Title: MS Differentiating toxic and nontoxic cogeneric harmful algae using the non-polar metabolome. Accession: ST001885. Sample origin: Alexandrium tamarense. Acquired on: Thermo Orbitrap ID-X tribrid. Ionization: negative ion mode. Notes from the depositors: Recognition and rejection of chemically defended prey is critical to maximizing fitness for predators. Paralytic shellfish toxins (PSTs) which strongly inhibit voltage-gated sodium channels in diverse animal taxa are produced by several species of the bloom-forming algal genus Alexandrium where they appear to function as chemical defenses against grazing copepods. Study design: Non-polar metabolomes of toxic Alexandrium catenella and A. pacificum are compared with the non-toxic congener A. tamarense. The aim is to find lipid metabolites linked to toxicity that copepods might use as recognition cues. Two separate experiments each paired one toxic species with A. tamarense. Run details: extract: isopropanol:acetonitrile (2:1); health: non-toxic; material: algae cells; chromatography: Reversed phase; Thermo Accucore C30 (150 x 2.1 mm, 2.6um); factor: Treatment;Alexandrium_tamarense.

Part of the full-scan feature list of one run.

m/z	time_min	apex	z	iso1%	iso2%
696.524	4.40	1.3e7	1	44	10
651.465	4.41	2.1e6	1	37	9
702.492	4.42	4.8e6	1	40	9
1286.032	4.42	1.4e6	1	93	38
634.505	4.42	5.3e7	1	42	9
748.482	4.42	5.9e6	1	46	10
588.499	4.42	5.1e6	1	42	8
1224.013	4.42	1.3e6	1	75	37
747.518	4.44	2.0e6	-	-	-
985.519	4.44	1.5e6	1	75	21
847.558	4.45	6.7e6	1	51	15
873.459	4.48	5.6e6	1	48	14
841.522	4.48	1.2e6	1	49	12
748.522	4.48	8.8e5	-	-	-
1548.076	4.48	8.5e5	1	92	57
798.538	4.48	7.4e5	1	48	-
773.534	4.49	4.6e7	1	47	12
1363.042	4.49	9.3e6	1	88	41
624.476	4.50	2.6e7	1	41	32
651.495	4.51	4.4e6	1	36	8
588.499	4.51	2.8e6	1	38	-
158.975	4.52	1.5e6	-	-	-
702.493	4.53	3.3e6	1	47	7
872.626	4.54	1.2e7	1	56	16
772.595	4.55	1.0e7	1	48	13
747.527	4.55	1.4e6	1	48	10
773.542	4.61	2.2e7	1	46	12
841.530	4.61	2.0e6	1	45	10
622.505	4.61	1.2e6	1	41	10
763.514	4.62	7.4e5	1	39	29
1110.645	4.63	1.3e6	1	71	30
1052.639	4.70	3.7e6	1	74	26
648.521	4.71	8.6e7	1	43	9
1252.044	4.71	3.1e6	1	89	42
158.975	4.71	1.0e6	-	-	-
1214.026	4.71	7.1e5	1	76	33
762.498	4.72	1.0e7	1	48	10
716.508	4.72	8.2e6	1	43	9
602.515	4.72	8.1e6	1	43	8
638.492	4.72	7.2e6	1	39	30
665.511	4.72	1.7e6	1	47	10
674.517	4.72	7.9e5	1	39	34
951.513	4.72	7.4e5	1	65	14
601.449	4.73	1.9e6	1	33	7
761.534	4.75	1.2e6	1	41	11
949.939	4.78	7.9e6	1	61	19
158.975	4.78	2.1e6	1	4	-
487.441	4.78	1.2e6	1	29	34
497.470	4.78	3.1e7	1	32	5
787.549	4.78	8.0e6	1	50	12
799.558	4.78	4.7e6	1	48	14
611.446	4.78	2.6e6	1	31	6
1007.612	4.78	9.7e5	1	78	42
565.456	4.78	7.3e5	1	28	7
830.592	4.81	7.7e5	1	55	18
523.486	4.83	3.0e6	1	34	5
791.652	4.85	7.0e5	1	49	14
967.508	4.93	8.2e5	1	58	20
158.975	4.94	4.6e6	1	4	4
624.521	4.94	2.1e6	1	37	11
776.545	4.95	1.4e6	1	39	9
1107.703	4.95	9.3e5	1	74	28
810.276	4.95	8.8e5	1	36	8
653.480	4.96	9.2e5	1	38	6
802.560	4.98	1.4e7	1	47	13
787.550	4.99	1.1e6	1	52	12
870.548	4.99	7.7e5	1	51	15
523.486	5.01	1.0e6	1	38	6
649.454	5.12	1.2e6	1	32	13
1012.710	5.19	1.8e6	1	71	21
717.579	5.22	1.3e7	1	49	11
785.566	5.22	7.4e5	1	40	12
695.504	5.22	7.1e5	1	48	10
584.525	5.23	1.5e6	1	41	7
581.526	5.24	1.1e7	1	38	7
950.673	5.25	7.2e6	1	64	23
679.496	5.25	4.9e6	1	43	9
775.550	5.25	1.4e6	1	45	11
678.500	5.25	1.2e6	-	-	-
1035.643	5.25	8.2e5	1	57	-
668.547	5.26	9.2e5	1	45	-
1490.058	5.26	7.2e5	1	99	50
1544.022	5.27	1.5e6	1	104	66
1862.061	5.29	1.4e7	1	154	-
1023.523	5.29	8.1e5	1	30	-
790.561	5.29	7.2e5	1	43	14
943.501	5.30	1.5e6	1	70	33
1021.517	5.31	3.6e6	-	-	-
953.528	5.32	1.4e8	1	72	33
956.530	5.32	1.1e7	1	33	8
1067.507	5.33	4.4e6	1	80	28
816.576	5.34	9.9e6	1	45	12
1022.520	5.34	2.8e6	-	-	-
1725.109	5.34	9.9e5	1	105	78
608.526	5.37	2.7e6	1	37	7
1878.055	5.39	2.4e6	1	150	-
158.975	5.39	1.6e6	1	4	-
1610.031	5.40	1.3e6	1	130	77
1037.511	5.41	2.2e6	-	-	-
969.523	5.42	6.6e7	1	72	27
1894.049	5.42	5.4e6	1	145	-
972.525	5.42	4.6e6	1	40	9
1083.502	5.42	1.8e6	1	76	34
959.496	5.42	1.4e6	1	68	53
729.512	5.43	1.2e6	-	-	-
1038.514	5.44	1.5e6	-	-	-
801.574	5.45	4.3e6	1	48	12
1291.885	5.46	1.7e6	1	87	45
983.539	5.46	1.3e6	1	63	23
158.975	5.47	1.5e6	-	-	-
967.545	5.48	2.6e6	-	-	-
951.514	5.50	3.2e6	1	69	10
816.576	5.57	1.3e6	1	42	12
731.594	5.58	8.2e5	1	41	11
967.544	5.59	2.7e6	1	76	18
697.468	5.59	7.3e5	1	40	-
629.480	5.60	1.5e6	1	35	6
1021.680	5.63	8.4e5	-	-	-
952.688	5.65	3.2e7	1	63	21
1121.694	5.66	7.0e5	1	71	22
1020.676	5.67	1.4e6	-	-	-
1006.003	5.67	1.1e6	1	71	23
655.496	5.67	7.0e5	1	47	11
525.501	5.68	1.3e7	1	36	6
551.517	5.70	1.7e6	1	35	10
593.487	5.70	9.7e5	1	42	-
639.477	5.71	9.8e5	1	43	6
1464.043	5.71	8.2e5	1	120	80
515.472	5.71	8.0e5	1	38	27
777.600	5.72	1.2e6	1	57	14
158.975	5.72	1.1e6	-	-	-
893.508	5.74	1.4e6	1	65	22
973.512	5.76	1.1e6	1	65	35
983.538	5.77	1.3e8	1	73	31
1922.082	5.77	1.0e7	1	146	-
1097.517	5.77	5.8e6	1	83	32
1052.530	5.77	4.9e6	1	29	9
1051.527	5.81	6.3e6	-	-	-
610.541	5.82	8.8e6	1	41	8
724.519	5.82	2.7e6	1	41	9
1549.084	5.82	8.8e5	1	90	66
678.529	5.84	1.7e6	1	37	10
681.512	5.88	8.4e5	1	39	8
1018.530	5.89	7.1e6	1	70	18
838.307	5.89	1.6e6	1	42	9
158.975	5.90	4.3e6	1	4	3
909.503	5.96	3.7e6	1	65	16
995.576	6.04	6.0e6	1	71	21
1147.713	6.10	1.0e6	1	71	30
612.557	6.13	5.6e7	1	41	9
680.544	6.13	1.2e7	1	44	9
602.528	6.13	2.3e6	1	38	34
1180.117	6.13	1.6e6	1	89	36
629.547	6.14	7.9e5	1	45	13
726.535	6.15	1.1e7	1	49	10
1579.131	6.16	2.5e6	1	136	77
609.557	6.18	5.3e6	1	38	8
995.577	6.18	2.0e6	1	74	27
1011.570	6.20	1.1e8	1	76	30
1978.144	6.20	6.0e6	1	136	-
1079.559	6.20	5.6e6	1	79	24
1125.549	6.21	3.7e6	1	90	41
158.975	6.23	7.6e5	-	-	-
935.519	6.24	9.8e5	1	64	19
1047.682	6.26	7.6e5	1	69	23
928.689	6.29	2.4e6	1	59	19
1055.478	6.32	1.1e6	1	82	38
987.490	6.33	7.5e6	1	70	36
1003.485	6.33	1.7e6	1	68	40
1123.713	6.35	9.8e5	1	72	30
1147.747	6.38	1.0e6	1	80	40
1079.559	6.40	2.1e6	1	68	22
1125.549	6.41	1.2e6	1	82	40
1978.144	6.42	2.0e6	1	161	-
1073.698	6.43	5.6e6	1	66	18
1011.570	6.44	4.8e7	1	79	30
1075.713	6.47	4.2e6	1	65	22
657.512	6.47	2.8e6	1	39	7
1455.913	6.47	7.5e6	1	93	47
1047.715	6.47	1.1e6	1	65	27
683.527	6.49	2.0e6	1	36	11
553.531	6.50	1.3e7	1	37	6
579.547	6.52	2.3e6	1	44	7
1016.741	6.53	4.0e6	1	60	20
917.631	6.53	1.1e6	1	75	25
1125.729	6.56	1.1e6	1	70	27
1336.766	6.56	7.3e5	1	73	27
1097.731	6.57	5.5e6	1	76	27
997.699	6.59	8.9e5	1	68	15
1123.747	6.61	7.0e5	1	80	28
158.975	6.62	1.9e6	-	-	-
1175.745	6.62	1.3e6	1	78	30
866.339	6.62	1.3e6	1	45	-
1350.781	6.64	3.3e6	1	72	29
897.539	6.64	1.8e6	1	66	21
1011.571	6.64	8.9e5	1	74	22
1483.944	6.64	7.6e5	1	80	47
1125.762	6.65	1.2e6	1	69	24
825.662	6.65	7.1e5	1	56	14
1075.713	6.67	1.1e8	1	68	24
1078.712	6.67	1.1e6	1	86	25
1143.701	6.68	1.3e6	1	68	23
1101.729	6.69	2.0e6	1	73	24
956.719	6.73	5.3e7	1	60	22
1270.824	6.73	1.6e6	1	75	33
1024.708	6.73	1.3e6	1	63	23
1868.442	6.73	1.2e6	1	129	83
637.589	6.74	6.4e6	1	42	8
901.549	6.76	1.1e6	1	61	19
1075.746	6.77	4.4e6	1	73	27
1193.750	6.82	7.9e5	1	76	37
1125.762	6.83	2.8e7	1	75	29
1025.730	6.83	5.4e6	1	65	20
1151.778	6.83	1.1e6	1	87	37
581.562	6.84	3.1e6	1	38	7
685.543	6.84	2.2e6	1	39	11
1051.746	6.85	1.7e6	1	60	21
1103.745	6.87	2.5e6	1	72	27
1177.794	6.87	7.5e5	1	79	31
1127.778	6.88	8.6e5	-	-	-
1335.879	6.88	7.1e5	1	78	36
1003.713	6.90	9.9e5	1	62	20
1077.762	6.91	8.3e5	1	78	29
853.693	6.93	8.8e5	1	61	18
894.370	6.94	1.3e6	1	40	9
158.975	6.94	1.2e6	-	-	-
1417.933	6.94	7.1e5	1	74	39
1236.873	6.95	8.7e5	1	73	31
884.720	6.97	1.7e6	1	56	15
1066.807	7.01	2.9e6	1	63	25
1537.901	7.01	8.5e5	1	89	45
1053.762	7.04	5.0e6	1	65	24
1079.778	7.06	3.6e6	1	68	25
654.604	7.06	9.3e5	1	41	9
1205.825	7.07	3.3e6	1	92	35
1080.822	7.08	2.3e6	1	67	24
1034.788	7.11	9.5e5	1	68	27
1094.838	7.15	1.1e6	1	69	26
1465.900	7.24	1.1e6	1	92	46
1383.928	7.33	2.0e6	1	95	44
1547.998	7.45	2.6e6	1	98	52
1385.942	7.48	2.8e7	1	91	42
1411.959	7.49	9.9e5	1	101	51
1453.932	7.50	7.9e5	1	94	43
1435.993	7.65	1.8e6	1	92	53
299.099	8.28	7.6e5	1	12	8
943.761	8.50	7.1e5	1	60	20
248.961	8.89	8.8e5	-	-	-
656.885	11.73	1.4e6	1	13	-
520.911	11.74	1.5e6	1	8	3
588.897	11.74	1.5e6	-	-	-
792.860	11.74	1.1e6	1	15	-
452.923	11.75	1.5e6	1	8	4
316.948	11.75	1.1e6	1	6	-
860.848	11.75	8.6e5	1	16	-
724.872	11.76	1.4e6	-	-	-
384.935	11.76	1.1e6	1	9	3
248.961	11.77	9.8e5	1	6	-
158.975	11.85	8.2e5	1	5	4
